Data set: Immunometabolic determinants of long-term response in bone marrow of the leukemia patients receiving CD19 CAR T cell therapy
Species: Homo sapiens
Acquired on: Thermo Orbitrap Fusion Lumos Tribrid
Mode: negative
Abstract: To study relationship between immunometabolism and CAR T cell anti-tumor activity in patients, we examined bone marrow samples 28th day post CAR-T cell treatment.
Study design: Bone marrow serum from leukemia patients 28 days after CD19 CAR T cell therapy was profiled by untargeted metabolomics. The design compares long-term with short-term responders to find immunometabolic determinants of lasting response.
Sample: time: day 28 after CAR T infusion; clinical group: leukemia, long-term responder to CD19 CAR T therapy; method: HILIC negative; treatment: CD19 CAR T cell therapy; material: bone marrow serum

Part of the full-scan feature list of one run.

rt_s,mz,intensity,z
60,469.3899,1.0e6,-
60,247.1704,9.4e5,-
60,263.0230,6.9e5,-
60,273.0441,5.8e5,-
61,523.4366,1.4e6,1
61,293.2124,1.1e6,1
61,345.2436,1.1e6,-
61,274.0392,9.4e5,-
61,211.1703,9.1e5,-
61,481.3902,7.7e5,-
61,114.9341,4.7e5,-
61,216.0335,2.9e5,-
61,167.0383,2.6e5,-
61,409.3329,1.3e6,-
61,321.2437,1.2e6,-
61,499.3798,1.2e6,-
61,255.1967,8.9e5,-
61,459.3484,7.5e5,-
61,317.2120,6.2e5,-
61,477.3586,6.2e5,-
61,455.3752,4.6e5,-
61,298.9432,3.7e5,-
61,151.0401,3.4e5,-
61,112.9879,3.3e5,-
61,207.1391,2.4e5,-
61,114.9493,2.2e5,-
62,159.9392,1.4e6,-
62,431.3173,1.2e6,1
62,395.3167,1.1e6,-
62,471.3485,1.1e6,-
62,413.3279,8.8e5,-
62,407.3171,8.7e5,-
62,469.3537,8.1e5,-
62,99.9258,6.9e5,-
62,169.1234,6.0e5,-
62,156.9447,5.2e5,-
62,206.9968,4.7e5,-
62,182.9886,4.1e5,-
62,160.9376,3.4e5,-
62,195.0448,3.3e5,-
62,171.1390,2.9e5,-
62,121.0295,1.0e6,-
62,135.0452,9.5e5,-
62,423.3123,9.5e5,-
62,407.2807,9.3e5,-
62,441.3588,8.9e5,-
62,505.3542,8.5e5,-
62,379.2855,8.5e5,-
62,563.4318,7.1e5,-
62,477.3224,6.7e5,-
62,475.3436,6.4e5,-
62,369.3011,6.0e5,-
62,433.2964,4.1e5,-
62,209.1547,3.5e5,-
62,191.0198,3.0e5,-
62,283.1914,1.9e5,-
63,341.2698,1.4e6,-
63,267.1965,1.3e6,-
63,339.2542,1.3e6,-
63,220.1468,1.1e6,-
63,146.0248,1.1e6,-
63,353.2699,1.1e6,-
63,163.0765,1.0e6,-
63,309.2073,1.0e6,-
63,453.3223,1.0e6,-
63,351.2542,1.0e6,-
63,213.1496,9.8e5,-
63,325.2386,8.4e5,-
63,115.0400,6.4e5,-
63,285.2070,4.7e5,-
63,239.1290,3.7e5,-
64,178.8805,5.8e5,-
65,180.8786,2.5e5,-
65,233.1659,2.0e5,-
65,259.9992,1.8e5,-
65,155.9065,1.4e5,-
65,148.9065,1.4e5,-
65,159.8967,1.4e5,-
65,287.9754,1.2e5,-
65,115.9207,1.2e6,-
65,761.5818,6.1e5,1
65,759.5668,5.2e5,1
65,199.8812,3.7e5,-
65,158.9011,3.5e5,-
65,101.9337,3.3e5,-
65,146.9084,3.1e5,-
65,733.5515,2.1e5,-
65,142.9442,1.8e5,-
65,98.9392,1.5e5,-
65,271.9631,1.5e5,-
65,102.9320,1.1e5,-
65,286.9561,1.0e5,-
65,128.9497,9.5e4,-
65,244.9082,7.9e4,-
66,132.9234,6.9e5,-
66,341.9661,5.5e5,1
66,134.8946,9.7e5,-
66,136.8917,3.2e5,-
66,95.0251,1.5e5,-
66,116.9209,1.3e5,-
